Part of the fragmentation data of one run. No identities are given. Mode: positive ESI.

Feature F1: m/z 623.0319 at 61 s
287.9472 (4); 289.9427 (9); 291.9385 (5); 329.9609 (4); 331.9531 (11); 351.9620 (9); 353.9578 (5); 373.9647 (4); 393.9725 (21); 395.9669 (4); 413.9768 (13); 415.9712 (15); 455.9884 (19); 457.9852 (6); 475.9944 (25); 477.9904 (39); 478.9878 (7); 540.0065 (100); 541.0099 (11); 558.0156 (36); 559.0241 (4); 623.0331 (99)

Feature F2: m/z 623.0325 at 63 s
125.9929 (4); 289.9438 (5); 331.9528 (11); 351.9594 (6); 353.9558 (5); 393.9697 (19); 395.9636 (4); 413.9760 (15); 415.9727 (12); 455.9872 (17); 457.9838 (6); 475.9928 (20); 477.9892 (35); 478.9846 (5); 540.0065 (86); 541.0073 (12); 558.0154 (31); 559.0239 (4); 623.0322 (100)

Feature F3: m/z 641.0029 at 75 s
125.1045 (6); 189.0664 (5); 201.1214 (7); 251.1053 (7); 270.9980 (6); 293.0725 (7); 326.0735 (6); 343.0458 (6); 368.2033 (5); 393.9891 (7); 414.0137 (6); 445.1381 (6); 538.0142 (6); 540.0022 (10); 562.0085 (9); 582.0034 (14); 602.0292 (100); 603.0242 (20); 604.0302 (8); 608.2797 (5); 622.0304 (13); 640.9987 (20)

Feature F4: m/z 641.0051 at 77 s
162.0916 (7); 209.0915 (6); 251.1284 (8); 257.1295 (7); 283.1330 (8); 293.0429 (7); 293.1677 (6); 303.1336 (7); 334.0674 (7); 346.1993 (6); 356.1479 (9); 367.1960 (6); 380.1885 (8); 393.0805 (6); 406.0591 (6); 542.0143 (9); 562.0040 (12); 582.0142 (7); 601.8546 (8); 602.0176 (100); 603.0258 (8); 641.0018 (10)

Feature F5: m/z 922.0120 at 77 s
176.0411 (4); 220.1397 (4); 273.0414 (5); 276.0106 (4); 281.1324 (4); 299.1447 (5); 304.0742 (6); 307.0864 (4); 397.0309 (4); 575.0817 (4); 628.5173 (4); 646.0270 (4); 666.0872 (4); 716.0671 (4); 753.9742 (4); 789.9875 (6); 791.9952 (4); 825.9560 (6); 922.0098 (100)

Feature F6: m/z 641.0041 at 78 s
161.0935 (6); 185.0265 (9); 199.1118 (6); 199.1477 (6); 199.1796 (7); 248.9781 (6); 311.1797 (6); 325.1252 (7); 349.0923 (6); 362.1513 (7); 374.1089 (6); 380.1043 (14); 388.1471 (7); 392.0435 (6); 402.0621 (6); 441.1798 (8); 489.0109 (7); 540.0009 (11); 563.0177 (8); 602.0256 (100); 603.0176 (17); 641.0130 (24)

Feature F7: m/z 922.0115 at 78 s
164.9233 (4); 190.8936 (5); 281.1077 (4); 297.1299 (15); 301.1373 (8); 304.0782 (6); 305.1638 (4); 345.1996 (4); 386.0237 (4); 403.9096 (5); 486.2155 (4); 487.2115 (5); 507.1276 (4); 519.0289 (5); 594.0167 (4); 638.1515 (4); 641.0562 (4); 714.6704 (5); 715.9691 (4); 773.1523 (4); 813.5753 (5); 922.0142 (100)

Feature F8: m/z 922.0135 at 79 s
137.0815 (9); 161.0377 (5); 231.0770 (6); 299.1136 (6); 299.1440 (9); 303.0813 (6); 309.1521 (5); 336.0837 (5); 341.0245 (5); 371.1432 (5); 379.1333 (5); 498.1464 (5); 605.9660 (5); 622.0424 (13); 644.0057 (5); 649.1371 (5); 666.5562 (5); 673.5432 (5); 789.9800 (7); 806.0398 (5); 814.8373 (5); 922.0078 (100)

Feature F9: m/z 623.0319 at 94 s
269.9370 (4); 287.9481 (5); 289.9427 (7); 291.9381 (4); 311.9473 (4); 331.9526 (13); 351.9590 (10); 353.9568 (5); 373.9622 (4); 393.9697 (28); 395.9653 (4); 413.9764 (15); 415.9716 (14); 455.9870 (22); 457.9825 (7); 475.9950 (26); 477.9895 (43); 478.9850 (4); 540.0057 (100); 541.0078 (12); 558.0165 (36); 623.0322 (95)

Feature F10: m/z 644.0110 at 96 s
107.0515 (8); 155.0846 (5); 185.1308 (7); 235.1480 (5); 303.1548 (6); 312.0604 (6); 320.9892 (7); 332.9178 (5); 354.8681 (7); 371.9576 (5); 375.1237 (6); 395.1467 (6); 456.9895 (6); 518.0187 (8); 531.6327 (6); 582.0244 (27); 600.6377 (6); 602.0220 (54); 603.0312 (14); 641.0154 (6); 641.5109 (7); 644.0076 (100)

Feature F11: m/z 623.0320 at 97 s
269.9371 (4); 287.9463 (5); 289.9433 (7); 291.9392 (5); 329.9562 (4); 331.9542 (12); 351.9593 (7); 353.9550 (5); 373.9651 (4); 393.9704 (23); 395.9687 (4); 413.9762 (14); 415.9731 (14); 455.9872 (19); 457.9836 (7); 475.9942 (22); 477.9890 (40); 478.9897 (4); 540.0056 (100); 541.0101 (12); 558.0165 (33); 623.0316 (93)

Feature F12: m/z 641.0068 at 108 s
138.0553 (5); 189.0804 (5); 217.1624 (5); 257.1666 (5); 287.1681 (5); 330.9918 (4); 335.2252 (5); 339.1266 (4); 360.9867 (6); 373.9595 (7); 376.0215 (5); 394.1097 (6); 403.8731 (7); 452.0855 (4); 602.0225 (100); 602.7149 (4); 603.0389 (9); 604.0296 (12); 622.0334 (5); 638.3602 (7); 641.0113 (18)

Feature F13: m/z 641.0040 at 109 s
181.1040 (6); 201.1314 (6); 225.1186 (8); 231.0931 (7); 247.0522 (7); 262.9768 (7); 337.2165 (7); 393.9729 (7); 396.0159 (10); 455.9857 (8); 520.0021 (9); 537.2553 (7); 540.0089 (13); 562.0109 (7); 602.0260 (100); 603.0186 (25); 639.3620 (6); 641.0109 (12)

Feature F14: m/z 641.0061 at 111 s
116.0741 (7); 147.0771 (6); 203.0654 (6); 236.9572 (5); 254.9106 (6); 272.1120 (6); 295.0974 (7); 370.1895 (6); 381.1447 (6); 441.2207 (7); 449.1082 (6); 476.0981 (6); 540.0112 (13); 541.9962 (5); 573.6129 (5); 583.0167 (7); 601.9630 (6); 602.0235 (100); 603.0249 (19); 622.0317 (7); 631.3380 (6); 641.0083 (7)

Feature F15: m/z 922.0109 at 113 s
203.0553 (5); 243.9414 (5); 303.1145 (8); 305.1091 (5); 413.8911 (6); 433.9536 (5); 453.1843 (7); 458.9850 (5); 527.1791 (7); 529.1899 (6); 622.0321 (11); 628.5748 (6); 644.0070 (11); 648.5437 (5); 682.2369 (6); 694.3011 (5); 706.5421 (5); 712.0700 (6); 790.0067 (6); 922.0076 (100)

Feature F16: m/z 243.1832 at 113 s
98.0374 (7); 102.0942 (100); 121.0880 (6); 123.0859 (6); 123.1155 (32); 124.1227 (19); 126.9702 (7); 128.1075 (15); 129.0982 (12); 133.1073 (7); 141.0137 (6); 155.0382 (6); 164.0794 (7); 169.0173 (8); 173.0089 (7); 177.0385 (7); 184.1699 (7); 199.0551 (8); 199.1090 (6); 217.0745 (5); 219.0370 (6); 241.1019 (6)

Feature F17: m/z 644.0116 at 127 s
129.0645 (9); 167.0197 (8); 169.0570 (6); 186.0852 (6); 241.0644 (7); 293.0829 (9); 341.1190 (19); 341.1747 (6); 376.2588 (6); 390.1658 (6); 456.0022 (8); 479.1530 (6); 495.6505 (7); 522.0027 (6); 539.9904 (9); 560.2344 (6); 582.0172 (11); 602.0235 (57); 603.0195 (14); 639.9759 (6); 641.2783 (8); 644.0125 (100)

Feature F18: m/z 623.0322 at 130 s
269.9370 (5); 289.9433 (8); 291.9373 (5); 329.9572 (4); 331.9533 (12); 333.9502 (5); 351.9585 (10); 353.9560 (5); 393.9705 (25); 395.9665 (4); 413.9769 (17); 415.9722 (14); 455.9867 (21); 457.9833 (6); 475.9924 (23); 477.9890 (41); 478.9908 (4); 540.0065 (100); 541.0103 (12); 558.0166 (38); 559.0207 (4); 623.0320 (98)

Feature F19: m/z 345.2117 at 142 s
120.0825 (10); 129.1013 (10); 137.0647 (7); 141.1041 (22); 142.0880 (38); 146.0657 (8); 155.1265 (9); 159.0900 (7); 183.1106 (9); 186.0781 (9); 186.1222 (23); 187.1077 (100); 189.1116 (8); 200.1392 (8); 201.1199 (28); 212.0889 (9); 223.1106 (8); 229.1153 (10); 265.1514 (9); 299.1585 (9); 327.1852 (8); 343.1732 (9)

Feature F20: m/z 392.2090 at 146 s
102.0533 (10); 110.0743 (12); 120.0789 (19); 131.0823 (10); 136.0782 (14); 141.0120 (18); 143.1165 (19); 166.0499 (17); 186.0724 (9); 188.0930 (12); 200.0868 (100); 201.0852 (17); 203.1180 (11); 210.0788 (10); 221.0533 (11); 221.0704 (17); 233.1688 (12); 244.0769 (16); 270.1207 (10); 295.1189 (10); 318.1411 (45); 374.2000 (20)

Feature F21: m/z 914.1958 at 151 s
157.0918 (1); 278.1367 (1); 279.0963 (2); 291.1594 (8); 292.1622 (2); 293.1711 (100); 294.1759 (22); 295.1867 (1); 297.1302 (1); 297.2095 (1); 517.1261 (1); 536.2634 (1); 551.5634 (1); 560.0655 (1); 643.9465 (1); 644.0062 (17); 645.0203 (2); 708.3135 (1)

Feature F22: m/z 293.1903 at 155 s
102.0934 (24); 103.0965 (2); 120.0813 (2); 123.1174 (26); 124.1196 (2); 126.0561 (1); 128.1052 (2); 129.1036 (2); 145.0520 (18); 159.0909 (1); 162.0798 (3); 184.1686 (1); 193.1388 (7); 202.1084 (100); 203.1102 (12); 205.0758 (1); 213.1235 (1); 223.0480 (2); 228.1224 (7); 230.0964 (1); 242.1927 (1); 284.1877 (2)

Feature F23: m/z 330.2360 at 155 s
110.0734 (3); 116.1094 (15); 119.0510 (14); 120.0802 (11); 121.0828 (5); 129.1039 (5); 136.0766 (100); 137.0794 (13); 146.0605 (4); 159.0735 (4); 166.0590 (4); 185.1651 (15); 187.1294 (4); 195.0887 (4); 197.1266 (6); 201.1318 (5); 205.0723 (4); 231.1661 (6); 237.1370 (4); 238.1217 (4); 284.1413 (4); 311.1811 (5)

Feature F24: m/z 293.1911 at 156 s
95.0857 (1); 102.0934 (26); 103.0970 (1); 116.0726 (2); 120.0795 (2); 123.1179 (16); 124.1216 (2); 130.0673 (1); 136.0766 (2); 145.0501 (16); 146.0545 (3); 147.0531 (1); 162.0779 (3); 184.1683 (1); 185.0959 (1); 186.1027 (1); 193.1389 (8); 202.1076 (100); 203.1113 (10); 219.0512 (1); 228.1267 (7); 284.1808 (1)

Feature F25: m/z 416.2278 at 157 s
102.0937 (13); 110.0744 (7); 120.0835 (9); 123.1200 (23); 127.0351 (7); 143.1172 (7); 145.0503 (24); 159.0666 (26); 185.0969 (9); 201.1253 (22); 202.1073 (82); 203.1098 (16); 215.1414 (9); 216.1230 (100); 217.1276 (6); 221.0709 (12); 223.0495 (11); 228.1177 (6); 242.1393 (7); 247.0523 (7); 256.0710 (10); 416.2251 (17)

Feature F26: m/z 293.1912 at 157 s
95.0882 (2); 101.0252 (4); 102.0940 (40); 103.0941 (3); 110.0730 (2); 120.0795 (3); 123.1189 (19); 124.1194 (2); 128.1111 (1); 129.1040 (4); 136.0779 (2); 145.0498 (23); 146.0557 (2); 157.0006 (2); 162.0772 (2); 184.1684 (3); 193.1366 (6); 200.0873 (2); 202.1074 (100); 203.1104 (12); 225.0970 (2); 228.1220 (6)

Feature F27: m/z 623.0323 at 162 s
289.9431 (5); 331.9536 (11); 351.9605 (7); 353.9547 (5); 373.9659 (4); 391.9781 (4); 393.9700 (20); 395.9663 (4); 413.9766 (15); 415.9722 (14); 455.9886 (17); 457.9835 (6); 475.9933 (22); 477.9891 (39); 478.9870 (6); 540.0067 (100); 541.0074 (10); 558.0167 (32); 559.0193 (4); 623.0325 (99)

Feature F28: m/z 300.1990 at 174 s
95.0878 (3); 99.0458 (5); 102.0931 (43); 115.0409 (5); 123.1180 (33); 124.1220 (3); 128.1088 (3); 143.1181 (12); 144.0680 (3); 145.0505 (16); 159.0660 (19); 176.0924 (2); 189.1230 (3); 193.1391 (11); 202.1079 (100); 203.1113 (10); 216.1233 (52); 217.1257 (8); 228.1231 (5); 239.0901 (3); 242.1412 (4); 284.1859 (3)

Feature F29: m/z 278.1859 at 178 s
99.0458 (12); 105.0744 (11); 107.0873 (9); 112.0883 (8); 115.0425 (9); 120.0827 (24); 123.1182 (47); 130.0691 (6); 130.0859 (7); 143.1100 (8); 145.0495 (28); 147.1166 (6); 159.0646 (22); 171.0323 (5); 171.1243 (20); 174.0537 (7); 202.1073 (100); 203.1144 (14); 216.1237 (35); 233.1308 (10); 242.1375 (5); 258.1695 (34)

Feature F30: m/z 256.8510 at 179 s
102.0926 (74); 123.1190 (34); 127.0347 (4); 128.1095 (8); 136.0753 (4); 140.1071 (5); 140.1401 (4); 145.0502 (41); 145.1075 (4); 146.0530 (5); 159.0307 (5); 161.0641 (4); 162.0793 (13); 173.1373 (4); 184.1679 (6); 186.1039 (8); 202.1080 (100); 203.1099 (7); 205.0898 (7); 228.1295 (6); 245.1488 (9); 251.1426 (4)

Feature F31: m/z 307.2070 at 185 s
99.0472 (5); 102.0930 (13); 110.0746 (4); 115.0406 (8); 116.1086 (51); 117.1075 (4); 123.1185 (38); 124.1193 (5); 142.1230 (7); 144.0667 (4); 145.0507 (18); 149.0599 (5); 159.0672 (19); 183.0984 (5); 201.1315 (6); 202.1071 (100); 203.1085 (12); 215.1308 (6); 216.1236 (53); 217.1296 (4); 242.1400 (6); 246.1360 (8)

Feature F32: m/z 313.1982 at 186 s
97.0793 (5); 101.0631 (5); 102.0941 (5); 110.0726 (9); 116.0732 (5); 120.0838 (42); 121.0844 (8); 141.1021 (6); 143.0781 (5); 145.0696 (6); 155.0475 (5); 186.0919 (8); 202.1079 (8); 206.1171 (11); 207.1280 (5); 217.1507 (7); 239.1036 (5); 239.1609 (5); 260.0571 (6); 295.1899 (11); 311.1837 (100); 313.1986 (87)

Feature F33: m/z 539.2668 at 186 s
120.0809 (3); 136.0757 (9); 137.0774 (2); 162.0766 (3); 182.0844 (3); 185.0964 (3); 199.1825 (3); 200.0852 (2); 213.1128 (2); 214.1179 (4); 221.0866 (2); 235.1086 (3); 249.1569 (6); 267.1553 (2); 275.1224 (2); 293.1812 (2); 311.1795 (3); 313.1893 (4); 397.1346 (3); 481.2602 (18); 482.2710 (3); 539.2674 (100)

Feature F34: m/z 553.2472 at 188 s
110.0734 (1); 116.0703 (1); 120.0814 (4); 129.1028 (1); 183.1490 (2); 185.0962 (1); 191.1222 (2); 213.1201 (2); 215.1381 (5); 219.1126 (1); 220.0960 (2); 243.1338 (1); 265.1447 (1); 267.1501 (1); 285.1675 (2); 311.1812 (1); 437.2370 (4); 495.2397 (28); 496.2450 (7); 497.2487 (2); 551.3056 (5); 553.2459 (100)

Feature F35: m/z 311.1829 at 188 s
110.0737 (7); 112.0888 (3); 120.0841 (12); 121.0837 (3); 145.0526 (3); 159.1224 (2); 201.1225 (3); 202.1051 (3); 207.1346 (3); 220.0918 (3); 235.0787 (2); 235.1171 (3); 240.1293 (3); 243.0479 (2); 253.0791 (3); 258.1479 (3); 267.1139 (2); 267.1639 (2); 271.1328 (3); 293.1703 (5); 309.1681 (8); 311.1823 (100)

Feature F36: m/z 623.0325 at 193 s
287.9477 (5); 289.9430 (7); 290.9267 (4); 291.9396 (5); 329.9576 (4); 331.9537 (12); 333.9490 (4); 351.9610 (10); 353.9554 (5); 393.9707 (24); 413.9767 (15); 415.9730 (13); 455.9866 (18); 457.9828 (7); 475.9939 (22); 477.9893 (38); 478.9903 (5); 540.0060 (100); 541.0093 (12); 558.0186 (33); 559.0205 (4); 623.0320 (93)

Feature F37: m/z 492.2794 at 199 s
114.0581 (23); 116.0722 (30); 173.1308 (50); 175.0867 (10); 186.1246 (21); 201.1259 (16); 202.1060 (12); 216.1205 (11); 228.1008 (47); 228.1348 (11); 229.1027 (10); 229.1143 (12); 235.1082 (13); 263.1343 (10); 275.1098 (70); 276.1118 (18); 299.1720 (12); 341.1962 (14); 455.2620 (23); 473.2696 (92); 474.2710 (27); 492.2834 (100)

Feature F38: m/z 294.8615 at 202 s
102.0930 (23); 120.0810 (4); 123.1172 (36); 128.1086 (5); 143.0976 (4); 145.0515 (19); 159.0648 (11); 160.0728 (4); 163.0775 (4); 169.0995 (4); 202.1080 (100); 203.1132 (9); 216.1246 (41); 217.1302 (7); 227.1403 (7); 228.1228 (9); 236.0548 (8); 242.1416 (6); 245.1488 (16); 284.1877 (4); 293.1261 (5); 293.1757 (15)

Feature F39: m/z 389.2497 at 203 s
102.0536 (2); 110.0726 (2); 129.0665 (3); 130.0668 (2); 146.1204 (2); 159.0915 (4); 170.0616 (3); 173.0839 (3); 173.1290 (1); 184.0767 (1); 185.0947 (2); 196.1425 (2); 197.1305 (5); 198.0224 (1); 198.1351 (1); 199.1832 (3); 202.1039 (2); 215.1389 (12); 216.1413 (2); 232.0632 (1); 387.2364 (4); 389.2503 (100)

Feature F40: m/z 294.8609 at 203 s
102.0937 (19); 103.0946 (5); 123.1183 (35); 138.0898 (6); 143.0944 (13); 145.0517 (27); 159.0657 (16); 162.0775 (11); 165.0896 (6); 183.1140 (5); 201.1261 (5); 202.1088 (100); 203.1086 (12); 216.1231 (50); 227.1436 (10); 236.0602 (9); 242.1371 (6); 245.1523 (22); 279.1875 (5); 284.1863 (11); 293.1259 (20); 293.1696 (11)

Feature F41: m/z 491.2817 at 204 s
111.0577 (1); 136.0811 (1); 185.0986 (2); 201.1210 (1); 202.1064 (2); 217.0979 (2); 235.1113 (1); 261.1345 (2); 273.0931 (1); 275.1103 (64); 276.1125 (8); 277.1121 (2); 319.1327 (1); 415.2683 (4); 433.2740 (5); 434.2906 (1); 455.2616 (10); 456.2633 (2); 473.2707 (29); 474.2745 (7); 475.2734 (2); 491.2827 (100)

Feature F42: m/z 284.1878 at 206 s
99.0478 (4); 109.1040 (4); 120.0800 (5); 123.1180 (31); 127.0353 (4); 143.0930 (6); 145.0510 (31); 159.1169 (5); 173.1313 (5); 186.0784 (4); 202.1072 (100); 203.1091 (14); 227.1405 (6); 228.1183 (7); 228.1471 (4); 245.1501 (14); 246.1604 (4); 265.1049 (4); 267.0869 (29); 268.0956 (5); 282.0630 (5); 282.2763 (4)

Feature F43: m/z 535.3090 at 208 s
120.0825 (3); 146.1155 (1); 155.0800 (1); 159.0899 (2); 185.0990 (2); 188.0727 (1); 195.1104 (2); 197.1317 (2); 261.1281 (3); 265.1406 (1); 319.1369 (58); 320.1385 (12); 321.1391 (1); 373.2579 (2); 423.2304 (1); 459.2918 (4); 477.2992 (4); 499.2895 (6); 500.2982 (2); 517.2978 (23); 518.3032 (8); 535.3091 (100)

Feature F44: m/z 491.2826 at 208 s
130.0625 (3); 136.1109 (3); 155.1127 (3); 185.1543 (3); 187.1137 (3); 197.1352 (4); 201.1268 (8); 202.1089 (12); 213.1196 (4); 222.1300 (3); 275.1118 (59); 276.1116 (5); 284.1785 (3); 327.1779 (3); 415.2736 (3); 417.2028 (4); 433.2830 (5); 455.2592 (8); 456.2603 (3); 473.2721 (35); 474.2766 (9); 491.2818 (100)

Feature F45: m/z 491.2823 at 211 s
120.0830 (5); 123.1213 (3); 129.1011 (4); 159.0638 (3); 197.1045 (2); 201.1259 (3); 202.1100 (3); 216.1240 (4); 217.1108 (3); 231.0970 (3); 261.1303 (3); 275.1104 (68); 276.1138 (10); 415.2829 (3); 433.2805 (7); 455.2633 (8); 473.2131 (3); 473.2712 (43); 474.2802 (9); 475.2813 (3); 489.2592 (5); 491.2831 (100)

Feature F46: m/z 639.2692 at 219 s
110.0749 (3); 120.0839 (2); 129.1052 (2); 166.0613 (2); 201.1200 (2); 211.1450 (2); 213.1225 (2); 222.0421 (2); 229.1217 (2); 239.0589 (7); 240.0645 (2); 257.0695 (20); 258.0684 (2); 275.0798 (100); 276.0861 (10); 439.1634 (44); 440.1634 (9); 441.1812 (2); 442.1795 (2); 443.1669 (2); 602.0232 (4); 637.3462 (6)

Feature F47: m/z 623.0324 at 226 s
287.9478 (4); 289.9438 (7); 331.9527 (10); 351.9587 (8); 353.9564 (5); 373.9638 (4); 391.9761 (4); 393.9712 (20); 413.9765 (14); 415.9719 (13); 455.9876 (17); 457.9831 (6); 475.9921 (20); 477.9891 (39); 478.9881 (4); 540.0064 (99); 541.0089 (10); 558.0173 (35); 623.0320 (100)

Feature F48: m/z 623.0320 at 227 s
287.9479 (4); 289.9428 (7); 290.9283 (4); 291.9380 (4); 331.9532 (11); 333.9484 (4); 351.9593 (7); 353.9576 (5); 373.9674 (4); 393.9706 (21); 395.9700 (4); 413.9765 (11); 415.9732 (13); 455.9871 (18); 457.9855 (5); 475.9936 (23); 477.9898 (35); 478.9887 (4); 540.0056 (95); 541.0092 (11); 558.0162 (34); 623.0322 (100)

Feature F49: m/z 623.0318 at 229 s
289.9438 (6); 331.9533 (10); 333.9486 (4); 351.9586 (6); 353.9560 (4); 393.9693 (18); 413.9759 (12); 415.9718 (12); 455.9874 (18); 457.9807 (5); 475.9922 (21); 477.9891 (37); 540.0060 (92); 541.0084 (11); 558.0158 (32); 559.0181 (5); 623.0317 (100)

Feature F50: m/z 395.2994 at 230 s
95.0879 (8); 109.1041 (12); 120.0832 (9); 127.0308 (9); 133.0879 (11); 159.1065 (8); 166.0512 (28); 166.1676 (7); 174.0838 (6); 178.0494 (38); 183.1730 (10); 184.0922 (8); 185.0973 (7); 192.0675 (10); 195.1248 (49); 196.1289 (8); 201.1254 (8); 234.1134 (100); 235.1149 (20); 236.0730 (14); 291.1119 (8); 393.2208 (9)

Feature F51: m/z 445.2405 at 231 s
121.0655 (3); 127.0318 (3); 151.0273 (3); 189.0488 (2); 191.0453 (2); 202.1078 (8); 207.0562 (3); 207.1152 (3); 215.1447 (5); 217.1056 (13); 221.0703 (8); 231.0840 (58); 232.0860 (7); 240.1630 (4); 251.0785 (6); 387.2379 (4); 425.2131 (3); 427.2300 (19); 428.2310 (6); 429.2144 (3); 443.2259 (13); 445.2402 (100)

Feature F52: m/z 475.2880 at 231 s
120.0860 (2); 168.0648 (2); 173.0968 (2); 185.0997 (2); 188.1493 (1); 191.1028 (2); 217.1077 (2); 261.1318 (19); 262.1330 (1); 263.1367 (1); 275.1103 (78); 276.1129 (8); 277.1104 (2); 283.1725 (1); 399.2678 (5); 417.2817 (3); 457.1853 (1); 457.2768 (66); 458.2806 (21); 459.2901 (2); 473.2734 (9); 475.2876 (100)

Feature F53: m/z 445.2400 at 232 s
102.0924 (2); 169.0375 (1); 177.0461 (4); 184.0758 (2); 195.0571 (7); 202.1094 (6); 203.0615 (4); 207.0551 (4); 221.0718 (24); 225.0655 (2); 231.0839 (47); 232.0863 (4); 239.0793 (5); 247.0509 (2); 251.0832 (3); 265.0633 (6); 371.1724 (2); 387.2406 (5); 427.2278 (14); 428.2344 (3); 429.2189 (6); 445.2403 (100)

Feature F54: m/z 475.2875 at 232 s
95.0885 (1); 119.0873 (2); 128.1156 (1); 168.0660 (1); 171.0857 (2); 171.1145 (1); 197.1279 (1); 217.1093 (1); 245.1499 (1); 261.1321 (20); 262.1368 (1); 275.1096 (54); 276.1119 (3); 277.1176 (1); 283.1666 (1); 399.2716 (3); 417.2831 (2); 457.2755 (48); 458.2798 (11); 459.2776 (1); 473.2780 (3); 475.2865 (100)

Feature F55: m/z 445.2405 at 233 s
133.0229 (2); 144.0795 (2); 169.0795 (3); 184.1350 (2); 185.0991 (3); 186.1069 (2); 202.1058 (4); 207.0556 (5); 221.0709 (11); 231.0841 (42); 232.0941 (6); 233.0761 (3); 239.0860 (3); 251.0822 (6); 265.0620 (5); 285.1255 (3); 371.1682 (2); 387.2337 (9); 388.2419 (2); 427.2323 (14); 428.2291 (3); 445.2410 (100)

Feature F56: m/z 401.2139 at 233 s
107.0873 (2); 120.0764 (1); 130.0722 (1); 132.0770 (1); 145.0554 (2); 157.0833 (2); 183.1167 (2); 185.0991 (4); 186.1212 (2); 187.0569 (25); 188.0631 (2); 219.1327 (2); 228.1115 (5); 237.1310 (2); 242.1734 (1); 269.1292 (1); 327.1429 (3); 329.1580 (2); 343.2070 (2); 383.2029 (9); 384.2240 (2); 401.2133 (100)

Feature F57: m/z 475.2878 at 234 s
105.0735 (1); 145.1022 (1); 159.0797 (1); 173.1007 (1); 173.1273 (1); 185.1342 (1); 189.0867 (1); 196.1244 (1); 261.1321 (18); 262.1347 (2); 275.1101 (40); 276.1126 (2); 283.1682 (1); 337.2138 (1); 399.2778 (1); 417.2809 (2); 439.2765 (1); 457.2769 (33); 458.2781 (8); 459.2819 (1); 473.2786 (1); 475.2870 (100)

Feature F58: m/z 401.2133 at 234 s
110.0730 (8); 129.0897 (7); 133.9765 (7); 136.0755 (9); 143.1058 (7); 157.0975 (8); 177.1297 (7); 184.0715 (7); 185.1048 (6); 185.1467 (7); 186.1096 (8); 187.0555 (28); 200.1618 (6); 201.1318 (8); 202.1000 (7); 213.1228 (8); 219.0492 (5); 228.1111 (9); 230.0983 (8); 248.1034 (5); 320.1788 (7); 401.2148 (100)

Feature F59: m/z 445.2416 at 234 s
109.1051 (2); 145.0557 (2); 147.0870 (2); 147.1177 (1); 149.0956 (1); 157.1346 (1); 202.1073 (3); 221.0715 (2); 231.0837 (34); 232.0925 (3); 233.0921 (1); 240.1588 (5); 286.1661 (1); 387.2330 (8); 388.2391 (2); 389.2880 (1); 399.2532 (1); 409.2139 (1); 427.2310 (9); 428.2336 (4); 443.2312 (1); 445.2399 (100)

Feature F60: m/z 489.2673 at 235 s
109.1023 (2); 119.0862 (2); 149.1348 (3); 168.0684 (2); 183.1146 (2); 187.1444 (3); 201.1239 (2); 207.0519 (4); 221.1300 (3); 251.0834 (3); 261.1339 (4); 265.0969 (5); 275.1093 (62); 276.1129 (8); 291.0757 (3); 415.1967 (4); 431.2533 (3); 469.2406 (3); 471.2589 (16); 472.2682 (6); 487.2558 (7); 489.2662 (100)

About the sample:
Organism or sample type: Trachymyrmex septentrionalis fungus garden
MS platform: maXis
Sample: material: fungus garden; method: C18 reversed phase, ESI positive, maXis Q-TOF; extract: dichloromethane:methanol 2:1
Data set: 3D Trachymyrmex septentrionalis fungus garden deconstruction
Keywords: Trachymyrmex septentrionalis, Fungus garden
